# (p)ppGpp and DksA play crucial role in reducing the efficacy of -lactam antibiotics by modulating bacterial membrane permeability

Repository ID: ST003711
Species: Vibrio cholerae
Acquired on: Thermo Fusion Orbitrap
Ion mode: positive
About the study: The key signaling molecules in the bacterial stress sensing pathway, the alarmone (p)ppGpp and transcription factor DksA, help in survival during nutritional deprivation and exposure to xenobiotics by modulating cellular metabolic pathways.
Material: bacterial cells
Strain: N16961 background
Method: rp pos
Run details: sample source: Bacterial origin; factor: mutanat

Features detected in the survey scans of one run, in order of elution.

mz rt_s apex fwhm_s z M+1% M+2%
203.0162 222 7.8e3 23 - - -
307.1905 222 7.6e3 41 - - -
107.9669 222 4.8e3 28 - - -
150.0059 222 4.8e3 21 - - -
234.0972 224 4.3e4 23 1 10 -
129.0547 224 3.2e4 7 - - -
299.2581 224 1.4e4 415 - - -
206.1023 224 9.2e3 85 - - -
129.0659 224 6.3e3 41 - - -
332.2797 224 5.2e3 62 - - -
267.1956 224 5.0e3 41 - - -
95.0605 224 4.4e3 25 - - -
242.2197 224 3.2e3 11 - - -
318.1661 226 1.6e4 7 - - -
346.0548 226 1.3e4 19 - - -
140.0319 226 1.0e4 39 - - -
80.9480 226 5.4e3 34 - - -
100.1122 226 4.9e3 32 - - -
166.0944 226 4.9e3 11 - - -
148.0605 226 4.8e3 32 - - -
172.1414 226 4.5e3 16 - - -
141.0910 228 1.4e4 34 - - -
276.1556 228 9.0e3 12 - - -
310.2071 228 6.9e3 126 - - -
149.1180 229 1.1e4 11 - - -
538.6201 229 6.3e3 11 - - -
141.0139 229 6.2e3 27 - - -
256.1601 229 4.3e3 19 - - -
297.2287 231 3.0e4 11 - - -
333.1770 231 7.2e3 12 - - -
369.0129 233 3.3e4 7 - - -
329.1569 233 3.0e4 7 - - -
385.0572 233 2.9e4 7 - - -
565.3208 233 2.5e4 7 - - -
314.1459 233 2.5e4 7 - - -
356.1565 233 1.7e4 7 - - -
337.0629 233 1.5e4 7 - - -
551.3055 233 1.4e4 7 - - -
402.1620 233 1.4e4 7 - - -
347.1927 233 1.2e4 12 - - -
303.1664 233 1.1e4 9 - - -
621.1215 233 8.6e3 7 - - -
357.1882 233 8.3e3 7 - - -
430.0884 233 7.6e3 11 - - -
103.0391 233 6.4e3 19 - - -
353.0405 235 4.0e4 7 - - -
400.0312 235 3.3e4 7 - - -
403.2300 235 2.2e4 5 - - -
290.1710 236 4.1e4 7 - - -
361.2082 236 3.8e4 5 - - -
590.1359 236 9.8e3 7 - - -
378.0811 238 3.6e4 5 - - -
387.1221 238 2.6e4 9 - - -
361.1719 238 7.5e3 14 - - -
187.1693 238 4.7e3 18 - - -
476.1876 240 1.5e4 21 - - -
320.1817 240 1.4e4 7 - - -
227.9384 240 6.9e3 50 - - -
161.1173 240 5.4e3 16 - - -
128.1152 240 5.3e3 18 - - -
902.1721 242 3.4e4 16 1 40 -
260.1605 242 1.9e4 12 - - -
391.1092 242 1.8e4 9 - - -
924.1542 242 1.4e4 18 - - -
141.0910 242 1.4e4 16 - - -
459.5720 242 7.8e3 16 - - -
933.1019 242 7.0e3 7 - - -
904.1479 242 6.0e3 7 - - -
248.9674 242 5.7e3 16 - - -
277.2488 242 5.5e3 21 - - -
918.1379 242 5.0e3 11 - - -
442.3011 242 4.9e3 7 - - -
165.1638 242 4.0e3 12 - - -
605.6756 244 2.6e4 7 2 50 -
276.1191 244 1.4e4 14 - - -
405.1246 244 8.8e3 222 - - -
461.1881 244 7.6e3 12 - - -
616.6667 244 7.2e3 11 - - -
224.0779 244 7.1e3 30 - - -
328.1504 244 6.5e3 9 - - -
285.2425 244 5.6e3 50 - - -
229.1799 244 5.6e3 19 - - -
227.1643 244 5.2e3 18 - - -
313.2141 244 4.7e3 19 - - -
173.0787 245 1.6e4 9 - - -
198.0373 245 7.1e3 21 - - -
299.2946 245 6.2e3 16 - - -
357.0669 245 5.2e3 23 - - -
237.1823 245 4.2e3 12 - - -
83.0493 245 4.0e3 11 - - -
478.1465 247 5.9e3 23 - - -
179.1062 247 3.9e3 16 - - -
664.2311 249 4.1e4 7 1 34 -
737.3202 249 4.0e4 5 - - -
517.1785 249 3.1e4 7 - - -
195.1232 249 2.4e4 9 - - -
120.9808 249 1.3e4 11 - - -
468.1019 249 9.0e3 153 - - -
302.1717 249 7.2e3 25 - - -
374.1031 249 7.1e3 16 - - -
